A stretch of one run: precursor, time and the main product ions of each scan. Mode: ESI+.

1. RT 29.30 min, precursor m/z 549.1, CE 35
283.2 : 6
301.2 : 71
313.3 : 2
343.2 : 32
367.2 : 10
409.2 : 27
469.2 : 2
495.1 : 8
513.1 : 100
531.2 : 28

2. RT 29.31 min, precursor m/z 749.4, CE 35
319.5 : 10
419.3 : 48
421.4 : 41
437.3 : 41
447.4 : 17
463.3 : 20
465.2 : 88
479.2 : 18
483.1 : 33
493.3 : 22
523.4 : 21
587.3 : 12
589.6 : 21
607.4 : 63
608.5 : 11
645.4 : 23
657.6 : 11
663.3 : 17
667.2 : 11
687.4 : 16
689.3 : 18
704.7 : 62
705.6 : 48
712.8 : 25
717.0 : 11
717.7 : 14
730.3 : 80
731.2 : 100

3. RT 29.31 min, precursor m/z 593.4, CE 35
289.2 : 17
327.2 : 16
345.2 : 9
387.2 : 4
411.3 : 6
423.2 : 10
437.3 : 7
447.3 : 6
459.4 : 6
495.4 : 63
501.4 : 5
507.1 : 5
513.3 : 12
519.3 : 5
521.4 : 6
529.3 : 5
530.1 : 4
533.3 : 8
539.3 : 6
543.9 : 5
549.3 : 100
561.1 : 34
563.3 : 4
570.9 : 5
572.8 : 10
574.8 : 65
575.4 : 95
576.4 : 11

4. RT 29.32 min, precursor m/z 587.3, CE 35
187.0 : 5
255.3 : 5
321.3 : 5
339.3 : 14
349.4 : 5
419.3 : 20
421.5 : 37
425.3 : 8
427.6 : 5
441.4 : 5
447.4 : 6
457.3 : 5
465.2 : 38
483.3 : 33
501.1 : 24
513.3 : 6
525.3 : 7
529.4 : 10
541.0 : 13
543.2 : 100
551.2 : 11
555.3 : 9
557.6 : 4
559.4 : 5
564.9 : 5
569.1 : 47
569.8 : 5
579.1 : 9

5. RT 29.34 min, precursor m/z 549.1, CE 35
273.2 : 2
283.1 : 8
301.1 : 79
302.2 : 3
343.2 : 34
367.3 : 9
409.2 : 23
469.2 : 2
495.2 : 9
503.4 : 2
513.2 : 100
514.2 : 9
531.1 : 28
532.1 : 3

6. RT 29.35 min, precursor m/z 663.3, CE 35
345.2 : 5
477.2 : 2
510.4 : 8
540.3 : 42
598.2 : 3
599.3 : 4
619.3 : 2
630.2 : 9
631.2 : 100
645.2 : 10
646.1 : 17

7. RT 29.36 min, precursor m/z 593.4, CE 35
289.3 : 8
309.4 : 6
327.4 : 5
345.1 : 5
377.1 : 10
405.8 : 4
409.1 : 5
438.3 : 4
440.8 : 7
447.2 : 11
467.2 : 5
489.3 : 4
495.4 : 38
503.2 : 12
506.6 : 6
507.6 : 6
513.4 : 17
517.3 : 5
519.4 : 7
526.5 : 6
549.3 : 100
557.3 : 10
558.4 : 5
561.1 : 26
572.4 : 6
573.2 : 5
575.3 : 90
576.5 : 9

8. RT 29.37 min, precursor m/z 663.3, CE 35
301.2 : 5
302.2 : 6
313.3 : 6
345.2 : 16
476.2 : 10
477.3 : 4
478.3 : 4
508.3 : 3
510.3 : 3
524.3 : 3
540.2 : 98
541.3 : 3
597.2 : 4
599.4 : 3
614.1 : 6
629.2 : 15
630.5 : 15
631.3 : 100
632.2 : 5
644.8 : 10
646.0 : 98

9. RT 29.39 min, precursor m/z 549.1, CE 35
273.2 : 2
283.1 : 7
301.1 : 82
343.2 : 31
367.2 : 12
409.2 : 20
427.2 : 4
469.1 : 4
495.2 : 9
505.3 : 2
513.3 : 100
526.3 : 3
531.1 : 31

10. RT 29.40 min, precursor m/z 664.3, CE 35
511.4 : 3
539.6 : 2
540.5 : 9
541.3 : 32
588.3 : 2
599.6 : 3
601.4 : 2
632.1 : 100
646.2 : 9
647.1 : 11

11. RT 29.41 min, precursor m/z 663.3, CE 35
301.2 : 2
302.2 : 3
313.2 : 3
345.2 : 9
476.2 : 11
477.3 : 4
478.3 : 2
508.3 : 2
540.3 : 100
597.3 : 5
598.3 : 3
599.3 : 3
614.2 : 2
629.2 : 10
631.1 : 99
632.3 : 2
644.6 : 4
645.4 : 10
646.0 : 41

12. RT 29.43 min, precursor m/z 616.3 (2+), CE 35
284.5 : 10
317.3 : 6
409.0 : 9
448.9 : 8
459.1 : 13
462.0 : 15
475.1 : 25
493.2 : 26
531.2 : 7
541.7 : 6
543.0 : 8
546.4 : 7
550.1 : 13
553.4 : 7
562.8 : 10
571.6 : 94
572.5 : 48
580.3 : 9
584.5 : 20
592.8 : 10
597.5 : 26
598.4 : 100
601.0 : 14
633.0 : 8
671.6 : 7
723.9 : 8
747.0 : 8
923.2 : 13

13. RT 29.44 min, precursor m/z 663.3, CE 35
340.5 : 2
511.4 : 5
535.2 : 2
540.2 : 16
541.2 : 36
600.3 : 7
602.5 : 2
618.2 : 2
631.2 : 5
632.3 : 100
646.1 : 26
647.0 : 14

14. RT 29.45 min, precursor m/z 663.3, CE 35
345.3 : 4
476.1 : 8
477.2 : 4
508.3 : 2
540.2 : 100
597.3 : 4
598.3 : 2
599.3 : 3
629.1 : 7
630.5 : 13
631.2 : 68
632.3 : 4
645.3 : 9
646.1 : 20

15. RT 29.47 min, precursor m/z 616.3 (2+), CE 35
372.8 : 9
409.2 : 7
423.5 : 13
449.0 : 6
453.2 : 13
474.9 : 13
475.5 : 7
476.8 : 7
493.3 : 9
495.4 : 8
529.6 : 5
535.2 : 7
553.2 : 13
554.4 : 6
560.4 : 5
571.5 : 85
572.4 : 100
580.6 : 5
581.3 : 12
597.4 : 29
598.4 : 69
626.6 : 6
648.1 : 6
671.4 : 6
673.7 : 7
702.0 : 9
907.8 : 5
923.2 : 6

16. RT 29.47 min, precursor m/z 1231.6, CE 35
405.5 : 13
565.7 : 15
567.5 : 2
711.7 : 7
777.7 : 10
836.5 : 13
872.4 : 11
890.4 : 8
891.5 : 7
953.9 : 13
978.3 : 13
1011.7 : 18
1035.9 : 5
1127.9 : 7
1150.2 : 20
1168.7 : 23
1186.9 : 27
1187.7 : 100
1212.8 : 7
1213.7 : 16

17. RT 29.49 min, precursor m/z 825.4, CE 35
307.0 : 11
409.4 : 7
437.2 : 7
455.4 : 45
473.3 : 13
501.3 : 20
519.1 : 22
645.1 : 7
663.2 : 6
687.3 : 5
707.0 : 7
724.6 : 5
725.3 : 8
742.9 : 44
743.7 : 4
749.9 : 4
761.0 : 30
771.3 : 19
778.0 : 8
779.0 : 36
788.1 : 6
789.2 : 67
793.0 : 6
794.2 : 4
805.5 : 8
806.4 : 18
807.1 : 100
808.5 : 5

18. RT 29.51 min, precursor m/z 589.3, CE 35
283.2 : 4
323.3 : 14
339.3 : 12
341.3 : 6
351.9 : 5
386.0 : 8
409.4 : 6
415.1 : 5
427.3 : 13
467.5 : 5
473.6 : 7
491.6 : 5
502.3 : 4
503.4 : 23
507.7 : 5
529.4 : 5
530.2 : 7
535.5 : 9
543.5 : 16
544.7 : 17
545.4 : 100
553.3 : 5
557.4 : 9
559.2 : 5
564.1 : 4
571.4 : 49
579.2 : 5
580.3 : 4

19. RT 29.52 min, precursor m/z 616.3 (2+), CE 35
241.6 : 3
285.2 : 3
365.1 : 4
396.9 : 5
434.7 : 6
451.4 : 3
465.8 : 4
467.5 : 3
474.2 : 4
475.4 : 6
493.4 : 3
529.4 : 6
530.4 : 11
550.2 : 5
553.4 : 8
554.5 : 9
558.8 : 5
571.4 : 81
572.4 : 100
575.0 : 3
580.8 : 5
584.4 : 3
585.5 : 5
597.7 : 44
598.4 : 47
600.5 : 6
679.2 : 3
923.3 : 4

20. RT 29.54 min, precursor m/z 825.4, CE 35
297.2 : 25
331.1 : 21
473.5 : 36
475.3 : 27
518.4 : 28
532.4 : 36
559.3 : 36
560.3 : 25
563.2 : 43
586.5 : 32
590.5 : 35
617.5 : 26
663.4 : 70
685.6 : 34
709.6 : 34
726.3 : 31
730.9 : 72
739.6 : 44
751.8 : 55
762.5 : 49
769.2 : 25
775.3 : 25
781.3 : 81
789.4 : 24
792.8 : 55
793.6 : 57
806.6 : 45
807.4 : 100

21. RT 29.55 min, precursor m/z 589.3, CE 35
305.3 : 8
309.3 : 5
313.5 : 3
323.4 : 11
341.4 : 3
387.3 : 5
399.4 : 4
405.4 : 5
448.3 : 5
501.3 : 8
503.4 : 6
507.5 : 9
516.1 : 6
517.4 : 4
523.5 : 4
527.1 : 3
529.3 : 5
535.3 : 6
543.3 : 9
544.1 : 9
545.3 : 100
546.1 : 7
553.2 : 10
558.8 : 5
561.5 : 5
566.5 : 4
571.3 : 34
580.4 : 4

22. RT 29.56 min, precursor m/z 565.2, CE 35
181.1 : 24
207.0 : 24
317.2 : 37
341.1 : 94
353.2 : 10
359.1 : 53
371.1 : 28
383.2 : 100
384.4 : 16
407.4 : 12
425.3 : 50
433.4 : 11
451.5 : 11
463.4 : 14
471.3 : 15
489.3 : 16
505.4 : 13
511.0 : 22
514.2 : 11
515.3 : 27
519.2 : 73
521.4 : 40
528.4 : 26
529.0 : 93
533.1 : 76
537.3 : 13
546.6 : 44
547.3 : 52

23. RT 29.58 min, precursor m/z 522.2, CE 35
387.1 : 2
399.2 : 11
401.2 : 100
477.4 : 9
478.3 : 2
490.1 : 99
503.4 : 3
504.3 : 5

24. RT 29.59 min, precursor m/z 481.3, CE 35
231.1 : 3
303.2 : 8
323.3 : 2
335.1 : 19
352.9 : 10
368.9 : 3
377.4 : 5
379.2 : 3
391.3 : 5
395.1 : 4
400.3 : 3
406.9 : 8
416.3 : 5
417.2 : 2
422.8 : 5
423.8 : 3
425.0 : 100
434.5 : 2
435.2 : 4
437.3 : 18
445.3 : 5
462.4 : 3
463.3 : 13
472.1 : 9

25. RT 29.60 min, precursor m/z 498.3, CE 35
335.1 : 3
353.1 : 3
407.2 : 2
425.0 : 100
462.9 : 3
480.4 : 26
481.0 : 99

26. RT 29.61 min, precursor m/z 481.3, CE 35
303.1 : 3
335.1 : 8
353.0 : 7
407.0 : 3
425.0 : 100
462.5 : 3
463.2 : 3

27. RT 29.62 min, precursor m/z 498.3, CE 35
335.1 : 2
352.9 : 3
425.0 : 100
480.3 : 17
480.9 : 92

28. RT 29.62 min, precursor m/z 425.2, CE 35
177.2 : 4
195.1 : 4
213.1 : 3
231.1 : 23
248.9 : 6
273.1 : 2
299.2 : 7
303.1 : 32
316.6 : 4
317.2 : 26
320.9 : 4
335.0 : 100
353.0 : 15
389.2 : 3
407.0 : 21

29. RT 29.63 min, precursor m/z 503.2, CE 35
357.3 : 11
403.4 : 14
447.3 : 100
459.3 : 47

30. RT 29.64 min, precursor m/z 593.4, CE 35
285.4 : 2
308.8 : 2
327.2 : 2
351.3 : 2
393.1 : 2
417.3 : 4
447.2 : 2
448.3 : 2
475.4 : 2
478.3 : 3
511.4 : 4
525.3 : 10
528.9 : 2
531.4 : 4
539.1 : 5
541.7 : 4
547.0 : 2
548.5 : 3
549.4 : 22
556.6 : 3
557.2 : 13
561.4 : 7
565.5 : 2
574.6 : 16
575.2 : 100
578.0 : 3
584.7 : 4

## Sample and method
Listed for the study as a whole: Medicago truncatula, blank sample
Instrument: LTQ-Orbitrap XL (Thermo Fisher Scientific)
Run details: treatment: 34S-labeled; tissue: shoot; cultivar: Jemalong A17; organism: Medicago truncatula
Project: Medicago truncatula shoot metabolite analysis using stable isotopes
